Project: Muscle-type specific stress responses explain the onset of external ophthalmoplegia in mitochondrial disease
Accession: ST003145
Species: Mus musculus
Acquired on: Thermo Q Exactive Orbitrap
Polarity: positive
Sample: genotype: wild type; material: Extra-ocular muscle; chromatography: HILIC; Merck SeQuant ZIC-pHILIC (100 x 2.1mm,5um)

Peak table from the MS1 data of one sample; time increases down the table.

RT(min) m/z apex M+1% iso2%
5.96 75.044 1.9e5 - -
5.96 310.176 1.4e5 - -
5.96 146.027 1.3e5 - -
5.96 328.177 1.3e5 - -
5.98 207.113 3.7e5 - -
5.98 168.095 3.7e5 - -
5.98 404.218 2.9e5 - -
5.98 168.090 2.8e5 - -
5.98 331.165 2.3e5 - -
5.98 70.065 1.7e5 - -
5.98 91.054 1.7e5 - -
5.98 239.102 1.5e5 - -
5.98 166.028 1.4e5 - -
5.98 206.102 1.4e5 - -
5.98 209.117 1.1e5 - -
5.98 107.049 9.9e4 - -
6.00 184.118 1.7e6 8 -
6.00 166.094 7.4e5 - -
6.00 72.081 3.8e5 - -
6.00 166.031 1.2e5 - -
6.00 118.091 1.1e5 - -
6.00 57.288 8.9e4 - -
6.00 475.233 8.7e4 - -
6.00 268.096 8.6e4 - -
6.02 332.170 1.2e6 23 -
6.02 149.060 5.5e5 14 -
6.02 230.152 4.3e5 - -
6.02 227.139 3.6e5 - -
6.02 190.086 3.5e5 - -
6.02 377.174 2.3e5 - -
6.02 131.045 1.8e5 - -
6.02 328.150 1.4e5 - -
6.02 241.128 1.0e5 - -
6.02 171.138 1.0e5 - -
6.02 198.113 9.0e4 - -
6.04 121.084 1.5e6 5 -
6.04 130.086 7.5e5 - -
6.04 103.054 6.7e5 - -
6.04 167.083 4.8e5 - -
6.04 118.065 4.4e5 - -
6.04 144.081 3.0e5 - -
6.04 164.037 2.4e5 - -
6.04 222.054 2.1e5 - -
6.04 93.070 1.8e5 - -
6.04 215.139 1.3e5 - -
6.04 236.141 1.3e5 - -
6.04 186.093 1.1e5 - -
6.04 197.154 9.9e4 - -
6.04 160.133 9.9e4 - -
6.04 404.186 8.7e4 - -
6.04 135.102 8.4e4 - -
6.06 71.049 1.2e6 - -
6.06 318.191 6.6e5 18 -
6.06 131.049 4.5e5 - -
6.06 394.199 3.0e5 18 -
6.06 131.070 1.8e5 - -
6.06 393.202 1.0e5 - -
6.06 339.141 9.6e4 - -
6.06 214.099 9.3e4 - -
6.06 271.140 9.0e4 - -
6.06 184.133 8.2e4 - -
6.08 330.060 1.7e6 13 -
6.08 166.092 6.5e5 - -
6.08 280.144 4.3e5 18 -
6.08 250.051 2.9e5 - -
6.10 299.170 1.2e5 - -
6.10 166.064 1.2e5 - -
6.12 205.047 3.5e5 - -
6.12 80.049 1.4e5 - -
6.12 292.191 1.2e5 - -
6.12 113.035 9.4e4 - -
6.14 302.160 4.1e5 - -
6.14 144.175 4.0e5 - -
6.14 120.076 2.7e5 - -
6.14 226.082 2.5e5 - -
6.14 137.086 2.1e5 - -
6.14 56.013 1.2e5 - -
6.14 541.147 1.0e5 - -
6.14 133.061 9.4e4 - -
6.14 181.086 8.9e4 - -
6.16 189.073 9.0e5 8 -
6.16 362.086 4.2e5 - -
6.18 276.181 2.0e6 - -
6.18 269.124 2.1e5 - -
6.18 262.133 1.0e5 - -
6.18 218.211 8.9e4 - -
6.20 245.077 2.0e5 - -
6.22 101.060 2.1e6 - -
6.22 83.049 1.3e6 7 -
6.22 160.097 1.2e6 - -
6.22 445.223 7.9e5 - -
6.22 72.081 3.2e5 - -
6.22 172.116 3.1e5 - -
6.22 112.076 2.8e5 - -
6.22 139.085 2.5e5 - -
6.22 311.101 1.9e5 - -
6.22 72.053 1.2e5 - -
6.24 159.076 3.0e5 - -
6.24 172.206 2.5e5 - -
6.24 330.123 2.4e5 - -
6.24 312.101 2.0e5 - -
6.24 383.207 1.5e5 - -
6.24 203.081 1.2e5 - -
6.24 301.139 1.1e5 - -
6.24 215.109 8.8e4 - -
6.26 281.140 1.8e6 - -
6.26 298.167 1.0e6 - -
6.26 303.122 4.6e5 15 -
6.26 277.184 3.1e5 - -
6.26 221.092 2.2e5 - -
6.26 318.100 1.1e5 - -
6.26 82.065 1.0e5 - -
6.28 71.049 1.9e6 - -
6.28 138.084 1.6e6 - -
6.28 159.063 7.4e5 7 -
6.28 161.092 5.0e5 - -
6.28 86.060 5.0e5 - -
6.28 89.060 3.4e5 - -
6.28 263.130 3.0e5 - -
6.28 246.134 2.8e5 - -
6.28 297.170 2.5e5 - -
6.28 139.098 2.0e5 - -
6.28 120.066 1.0e5 - -
6.30 120.074 3.2e5 - -
6.30 64.016 1.4e5 - -
6.30 102.063 1.4e5 - -
6.30 99.055 8.7e4 - -
6.31 175.037 9.8e4 - -
6.33 384.203 5.0e5 - -
6.33 137.076 2.2e5 - -
6.33 245.119 1.1e5 - -
6.33 118.082 9.6e4 - -
6.33 298.115 8.8e4 - -
6.35 319.096 4.4e5 15 -
6.35 254.141 3.3e5 - -
6.35 282.143 2.1e5 - -
6.35 295.124 1.8e5 - -
6.35 417.178 1.6e5 - -
6.35 281.105 1.1e5 - -
6.35 262.111 9.6e4 - -
6.35 55.055 8.3e4 - -
6.37 138.043 7.1e5 - -
6.37 160.076 8.6e4 - -
6.39 302.125 1.5e6 - -
6.39 237.114 1.8e5 - -
6.41 165.076 1.7e5 - -
6.43 280.138 4.6e5 - -
6.43 316.175 8.2e4 - -
6.45 303.129 1.6e5 - -
6.47 192.123 8.0e4 - -
6.49 137.040 1.1e6 - -
6.49 137.037 5.3e5 - -
6.51 183.102 3.0e5 - -
6.51 177.000 2.0e5 - -
6.51 115.070 1.4e5 - -
6.51 253.144 1.2e5 - -
6.51 55.029 1.1e5 - -
6.51 123.040 1.1e5 - -
6.51 133.105 1.0e5 - -
6.53 137.053 1.0e6 - -
6.53 137.054 5.5e5 - -
6.53 137.077 2.9e5 - -
6.53 137.030 2.8e5 - -
6.53 67.029 1.7e5 - -
6.53 200.054 9.8e4 - -
6.53 173.081 9.2e4 - -
6.53 400.244 9.1e4 - -
6.53 267.159 9.1e4 - -
6.53 141.091 8.9e4 - -
6.55 119.035 5.8e5 - -
6.55 138.030 2.2e5 - -
6.55 326.198 9.3e4 - -
6.55 328.160 8.7e4 - -
6.55 302.196 8.7e4 - -
6.57 159.028 1.6e6 7 -
6.57 81.045 5.9e5 - -
6.57 178.072 5.6e5 - -
6.57 250.105 3.2e5 - -
6.57 311.040 3.0e5 - -
6.57 154.072 2.9e5 - -
6.57 188.164 2.1e5 - -
6.57 248.237 1.8e5 - -
6.57 266.123 1.5e5 - -
6.57 171.076 1.2e5 - -
6.57 714.467 1.1e5 - -
6.57 224.114 1.1e5 - -
6.59 187.108 6.1e5 - -
6.59 212.118 3.2e5 - -
6.59 182.104 3.1e5 - -
6.59 172.170 1.1e5 - -
6.59 157.097 1.1e5 - -
6.59 212.090 1.0e5 - -
6.59 306.181 9.0e4 - -
6.61 295.066 7.2e5 9 -
6.61 137.003 4.4e5 - -
6.61 137.028 3.5e5 - -
6.61 137.060 2.8e5 - -
6.61 72.081 2.8e5 - -
6.61 132.077 2.3e5 - -
6.61 274.081 2.0e5 - -
6.61 246.206 1.1e5 - -
6.61 300.181 8.9e4 - -
6.63 240.109 2.0e6 10 -
6.63 130.050 1.8e6 7 -
6.63 137.041 1.7e6 - -
6.63 198.087 5.0e5 - -
6.63 219.097 4.5e5 - -
6.63 102.066 4.2e5 - -
6.63 137.056 3.1e5 - -
6.63 160.062 2.2e5 - -
6.63 139.018 1.4e5 - -
6.63 266.152 9.7e4 - -
6.63 89.107 8.6e4 - -
6.65 58.065 2.8e5 - -
6.65 137.063 2.6e5 - -
6.65 217.118 2.5e5 - -
6.65 180.102 1.2e5 - -
6.65 423.182 1.0e5 - -
6.65 136.038 8.6e4 - -
6.67 197.113 5.5e5 - -
6.67 277.105 2.7e5 - -
6.67 137.087 2.6e5 - -
6.67 55.029 1.3e5 - -
6.67 320.207 8.5e4 - -
6.68 82.053 1.5e6 - -
6.68 88.076 1.1e6 5 -
6.68 307.151 1.8e5 - -
6.68 186.185 1.7e5 - -
6.70 190.082 1.9e5 - -
6.70 327.141 1.8e5 - -
6.70 154.063 1.5e5 - -
6.72 197.078 2.9e5 - -
6.74 76.076 1.7e6 - -
6.74 278.097 1.4e5 - -
6.74 85.028 1.4e5 - -
6.76 381.071 2.6e5 - -
6.76 234.206 1.4e5 - -
6.78 104.071 1.7e6 - -
6.78 62.037 6.3e5 - -
6.80 137.049 1.7e6 - -
6.80 59.062 2.3e5 - -
6.80 353.145 1.1e5 - -
6.82 232.111 1.3e5 - -
6.82 98.096 8.8e4 - -
6.84 88.076 8.9e5 - -
6.84 62.037 8.4e5 - -
6.84 191.103 5.1e5 10 -
6.84 200.085 2.4e5 - -
6.84 122.075 1.9e5 - -
6.84 122.069 1.2e5 - -
6.86 145.105 1.4e6 - -
6.88 176.139 1.0e5 - -
6.90 204.113 4.5e5 - -
6.90 205.120 1.5e5 - -
6.90 144.096 1.3e5 - -
6.90 204.094 8.3e4 - -
6.92 360.107 8.3e4 - -
6.94 264.124 1.3e5 - -
6.94 166.053 1.2e5 - -
6.94 455.188 1.0e5 - -
6.96 364.136 3.0e5 - -
6.96 59.073 2.2e5 - -
6.96 61.045 1.4e5 - -
6.96 118.091 1.1e5 - -
6.98 61.042 7.2e5 - -
6.98 228.098 5.5e5 - -
6.98 328.223 2.6e5 - -
6.98 197.059 1.7e5 - -
6.98 259.079 1.5e5 - -
6.98 275.052 1.0e5 - -
6.98 60.989 9.1e4 - -
7.00 104.071 1.6e6 - -
7.00 61.027 2.6e5 - -
7.00 309.227 1.3e5 - -
7.00 244.111 8.9e4 - -
7.02 56.050 1.9e5 - -
7.02 118.091 1.3e5 - -
7.04 112.051 5.5e5 - -
7.04 237.097 3.2e5 - -
7.04 326.253 8.7e4 - -
7.07 61.041 9.5e5 - -
7.07 172.170 1.0e5 - -
7.07 84.081 9.5e4 - -
7.07 60.058 8.3e4 - -
7.09 104.071 2.0e6 - -
7.09 204.107 1.8e5 - -
7.09 332.185 1.0e5 - -
7.11 116.107 5.8e5 - -
7.13 85.028 4.1e5 - -
7.13 514.312 8.1e4 - -
7.15 149.117 3.4e5 - -
7.15 104.107 2.8e5 - -
7.17 145.061 6.8e5 - -
7.17 368.191 5.3e5 - -
7.17 412.234 1.7e5 - -
7.17 204.156 1.3e5 - -
7.17 204.093 1.1e5 - -
7.17 186.149 1.0e5 - -
7.17 142.123 9.9e4 - -
7.17 201.112 8.5e4 - -
7.19 219.086 3.3e5 - -
7.19 137.040 1.6e5 - -
7.19 306.264 9.7e4 - -
7.19 129.102 9.6e4 - -
7.21 58.065 7.6e5 - -
7.21 132.098 3.8e5 - -
7.21 134.106 2.5e5 - -
7.21 214.180 9.6e4 - -
7.23 200.165 1.2e5 - -
7.23 152.071 1.0e5 - -
7.23 281.140 8.1e4 - -
7.25 171.102 1.4e5 - -
7.25 118.082 1.4e5 - -
7.25 141.066 1.2e5 - -
7.25 288.253 1.0e5 - -
7.27 85.028 7.2e5 - -
7.27 370.233 7.2e5 - -
7.27 327.008 5.3e5 18 -
7.27 359.103 4.6e5 - -
7.27 132.107 4.1e5 - -
7.27 154.107 2.0e5 - -
7.27 714.466 1.3e5 - -
7.27 132.061 1.2e5 - -
7.27 133.086 9.4e4 - -
7.27 300.180 9.0e4 - -
7.27 400.244 8.3e4 - -
7.29 266.151 2.6e5 - -
7.29 391.284 1.8e5 - -
7.29 118.091 1.8e5 - -
7.29 419.315 1.6e5 - -
7.29 254.123 1.2e5 - -
7.29 83.056 1.1e5 - -
7.29 199.096 9.5e4 - -
7.29 199.170 9.2e4 - -
7.29 261.127 8.7e4 - -
7.29 158.081 8.1e4 - -
7.31 137.081 1.2e6 - -
7.31 145.061 9.7e5 - -
7.31 116.107 6.7e5 - -
7.31 200.238 3.4e5 - -
7.31 308.182 3.4e5 - -
7.31 209.154 2.3e5 - -
7.31 211.133 1.8e5 - -
7.31 143.107 1.3e5 - -
7.31 327.068 1.2e5 - -
7.31 369.195 1.0e5 - -
7.31 195.088 9.6e4 - -
7.33 239.139 1.6e6 15 -
7.33 133.099 3.4e5 - -
7.33 320.181 2.8e5 - -
7.33 173.129 2.7e5 - -
7.33 276.155 2.5e5 - -
7.33 118.082 1.8e5 - -
7.33 646.287 1.0e5 - -
7.33 171.138 1.0e5 - -
7.33 163.079 9.6e4 - -
7.33 315.158 9.5e4 - -
7.35 144.982 7.1e5 - -
7.35 87.100 4.5e5 - -
7.35 132.108 3.6e5 - -
7.35 193.134 2.4e5 - -
7.35 263.196 1.8e5 - -
7.35 182.103 1.6e5 - -
7.35 204.164 1.6e5 - -
7.35 258.108 1.2e5 - -
7.35 490.198 1.2e5 - -
7.35 279.159 1.1e5 - -
7.35 82.065 8.6e4 - -
7.37 102.055 1.2e6 - -
7.37 151.096 4.2e5 - -
7.37 84.044 4.0e5 - -
7.37 172.060 3.2e5 - -
7.37 114.091 2.5e5 - -
7.37 129.066 1.7e5 - -
7.37 313.176 1.4e5 - -
7.37 189.091 9.2e4 - -
7.39 204.203 6.0e5 - -
7.39 138.066 3.8e5 - -
7.39 146.980 3.6e5 - -
7.39 134.109 1.5e5 - -
7.39 134.081 1.3e5 - -
7.39 202.108 1.2e5 - -
7.41 148.060 2.4e5 - -
7.41 239.149 1.9e5 - -
7.41 408.209 1.3e5 - -
7.41 86.032 8.9e4 - -
7.42 130.050 9.0e5 - -
7.42 204.101 6.1e5 - -
7.42 183.102 2.9e5 - -
7.42 170.117 1.7e5 - -
7.42 142.086 1.6e5 - -
7.42 99.092 1.2e5 - -
7.44 162.076 1.2e6 - -
7.44 343.189 2.4e5 - -
7.44 157.142 1.8e5 - -
7.44 149.023 1.5e5 - -
7.46 120.102 8.1e5 - -
7.46 168.123 2.9e5 - -
7.46 139.018 1.8e5 - -
7.46 89.071 1.7e5 - -
